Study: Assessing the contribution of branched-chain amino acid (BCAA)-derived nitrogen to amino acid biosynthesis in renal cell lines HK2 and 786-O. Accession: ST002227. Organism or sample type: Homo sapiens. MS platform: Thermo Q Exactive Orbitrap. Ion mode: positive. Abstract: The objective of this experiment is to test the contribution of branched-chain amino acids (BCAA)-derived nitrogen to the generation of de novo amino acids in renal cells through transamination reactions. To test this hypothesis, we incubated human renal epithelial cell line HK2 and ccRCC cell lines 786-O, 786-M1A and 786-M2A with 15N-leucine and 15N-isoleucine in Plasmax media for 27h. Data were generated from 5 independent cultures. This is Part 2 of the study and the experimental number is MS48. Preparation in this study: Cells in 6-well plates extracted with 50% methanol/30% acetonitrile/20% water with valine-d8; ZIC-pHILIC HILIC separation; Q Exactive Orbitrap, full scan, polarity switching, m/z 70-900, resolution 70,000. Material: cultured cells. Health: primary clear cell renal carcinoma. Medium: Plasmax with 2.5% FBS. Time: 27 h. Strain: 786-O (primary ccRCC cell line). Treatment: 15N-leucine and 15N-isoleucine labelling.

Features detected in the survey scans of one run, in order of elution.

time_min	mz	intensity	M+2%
10.92	148.040	1.9e5	-
10.92	159.098	1.8e5	-
10.92	175.071	1.6e5	-
10.92	198.112	1.4e5	-
10.92	95.060	1.2e5	-
10.92	246.133	1.2e5	-
10.92	118.065	1.1e5	-
10.92	220.094	1.0e5	-
10.92	92.070	1.0e5	-
10.92	128.143	9.7e4	-
10.95	116.070	1.0e6	-
10.95	178.008	8.4e5	-
10.95	115.086	5.1e5	-
10.95	133.097	3.7e5	-
10.95	160.073	3.4e5	-
10.95	144.065	2.9e5	-
10.95	179.005	2.3e5	-
10.95	98.060	1.3e5	-
10.95	452.393	1.3e5	-
10.95	198.037	1.2e5	-
10.95	242.076	1.1e5	-
10.95	212.078	1.0e5	-
10.95	158.044	8.7e4	-
10.97	200.102	8.6e5	-
10.97	387.189	7.8e5	-
10.97	177.100	7.8e5	-
10.97	116.034	4.3e5	-
10.97	130.097	3.3e5	-
10.97	482.404	2.4e5	-
10.97	117.031	1.4e5	-
10.97	254.044	1.3e5	-
10.97	221.138	9.7e4	-
10.97	195.083	8.1e4	-
10.99	162.076	1.0e6	-
10.99	114.055	3.9e5	-
10.99	373.179	3.4e5	-
10.99	333.027	2.1e5	-
10.99	158.092	1.9e5	-
10.99	199.081	1.5e5	-
10.99	355.009	1.5e5	-
10.99	432.067	1.3e5	-
10.99	129.065	1.2e5	-
10.99	334.024	1.1e5	-
10.99	189.172	9.6e4	-
10.99	414.196	8.4e4	-
11.01	351.197	2.1e5	-
11.01	391.192	1.9e5	-
11.01	199.990	1.7e5	-
11.01	189.178	1.4e5	-
11.01	163.053	1.1e5	-
11.01	137.046	1.0e5	-
11.03	246.155	3.5e5	-
11.03	162.112	3.2e5	-
11.03	141.065	2.3e5	-
11.03	245.149	1.7e5	-
11.03	430.070	1.5e5	-
11.03	82.052	1.4e5	-
11.03	157.097	1.2e5	-
11.03	512.414	1.2e5	-
11.03	261.159	1.2e5	-
11.03	470.143	1.1e5	-
11.03	133.085	9.7e4	-
11.03	369.024	9.6e4	-
11.03	250.987	9.6e4	-
11.05	409.171	1.1e6	-
11.05	192.032	4.2e5	-
11.05	246.109	3.5e5	-
11.05	125.090	1.3e5	-
11.05	228.268	1.3e5	-
11.05	146.027	1.1e5	-
11.05	174.112	1.1e5	-
11.05	141.091	1.1e5	-
11.05	344.227	9.4e4	-
11.05	395.355	8.9e4	-
11.05	388.253	8.8e4	-
11.05	256.174	8.2e4	-
11.07	88.075	6.9e5	-
11.07	332.184	3.0e5	-
11.07	285.118	2.6e5	-
11.07	142.122	2.0e5	-
11.07	125.107	1.8e5	-
11.07	257.148	1.7e5	-
11.07	246.079	1.5e5	-
11.07	360.149	1.4e5	-
11.07	350.325	1.3e5	-
11.07	391.161	1.1e5	-
11.07	220.177	1.1e5	-
11.07	129.102	1.0e5	-
11.07	286.115	9.0e4	-
11.07	112.087	8.6e4	-
11.09	365.104	5.7e5	-
11.09	412.112	1.5e5	-
11.09	165.113	1.2e5	-
11.09	188.091	1.1e5	-
11.09	234.087	9.1e4	-
11.09	239.982	8.9e4	-
11.09	261.241	8.5e4	-
11.09	304.299	8.1e4	-
11.11	139.050	1.6e5	-
11.11	300.201	1.2e5	-
11.13	122.081	2.2e5	-
11.13	335.156	1.9e5	-
11.13	212.124	1.7e5	-
11.13	214.006	1.3e5	-
11.13	253.998	1.1e5	-
11.13	336.309	1.1e5	-
11.13	199.144	9.8e4	-
11.13	363.186	9.6e4	-
11.13	364.341	8.8e4	-
11.13	186.112	8.2e4	-
11.15	576.191	3.1e5	-
11.15	345.105	1.9e5	-
11.15	148.096	1.6e5	-
11.15	113.107	9.2e4	-
11.15	431.153	8.6e4	-
11.15	385.316	8.3e4	-
11.18	184.063	8.7e5	-
11.18	97.039	1.3e5	-
11.18	218.149	1.2e5	-
11.18	103.086	1.2e5	-
11.18	212.108	1.0e5	-
11.18	366.107	8.6e4	-
11.20	184.097	4.4e5	-
11.20	405.198	2.2e5	-
11.20	424.362	1.7e5	-
11.20	380.336	1.4e5	-
11.20	568.183	1.3e5	-
11.22	184.061	4.5e5	-
11.22	184.140	3.2e5	-
11.22	212.127	2.1e5	-
11.22	139.050	1.4e5	-
11.24	156.042	8.8e5	-
11.24	98.984	8.4e5	-
11.24	417.141	6.2e5	-
11.24	184.045	4.7e5	-
11.24	184.054	2.2e5	-
11.24	99.055	2.2e5	-
11.24	86.096	1.5e5	-
11.24	271.103	1.2e5	-
11.24	256.175	9.9e4	-
11.26	88.075	8.0e5	-
11.26	185.070	5.6e5	-
11.26	232.040	2.2e5	-
11.26	263.049	1.9e5	-
11.26	222.028	1.8e5	-
11.26	389.110	1.4e5	-
11.26	166.975	1.4e5	-
11.26	237.169	1.3e5	-
11.26	268.029	1.3e5	-
11.26	367.138	1.3e5	-
11.26	234.019	1.2e5	-
11.26	84.063	1.1e5	-
11.26	162.928	1.0e5	-
11.26	186.052	9.7e4	-
11.26	235.168	9.2e4	-
11.26	217.154	8.3e4	-
11.26	144.101	8.2e4	-
11.28	284.032	4.1e5	-
11.28	124.999	3.6e5	-
11.28	336.139	2.2e5	-
11.28	264.046	1.9e5	-
11.28	340.027	1.9e5	-
11.28	234.088	1.4e5	-
11.28	225.122	1.1e5	-
11.28	247.226	1.1e5	-
11.28	495.118	8.7e4	-
11.28	168.123	8.7e4	-
11.30	98.984	8.8e5	-
11.30	212.064	1.6e5	-
11.30	191.127	1.4e5	-
11.30	447.159	1.2e5	-
11.30	232.094	1.1e5	-
11.32	184.079	9.0e5	-
11.32	231.097	5.8e5	-
11.32	89.071	2.8e5	-
11.32	184.002	2.7e5	-
11.32	446.167	2.4e5	-
11.32	228.036	2.3e5	-
11.32	400.243	1.9e5	-
11.32	100.115	1.4e5	-
11.32	418.145	1.3e5	-
11.32	173.021	1.2e5	-
11.32	264.054	1.1e5	-
11.32	334.000	1.1e5	-
11.32	155.117	1.1e5	-
11.32	142.116	1.1e5	-
11.32	212.032	1.0e5	-
11.32	166.026	9.9e4	-
11.32	235.074	8.9e4	-
11.34	395.160	2.7e5	-
11.34	263.054	2.3e5	-
11.34	184.057	1.8e5	-
11.34	221.138	1.6e5	-
11.34	141.138	1.5e5	-
11.34	139.050	1.5e5	-
11.34	358.121	1.3e5	-
11.34	256.058	1.1e5	-
11.34	308.885	9.9e4	-
11.34	111.044	9.8e4	-
11.34	540.445	9.5e4	-
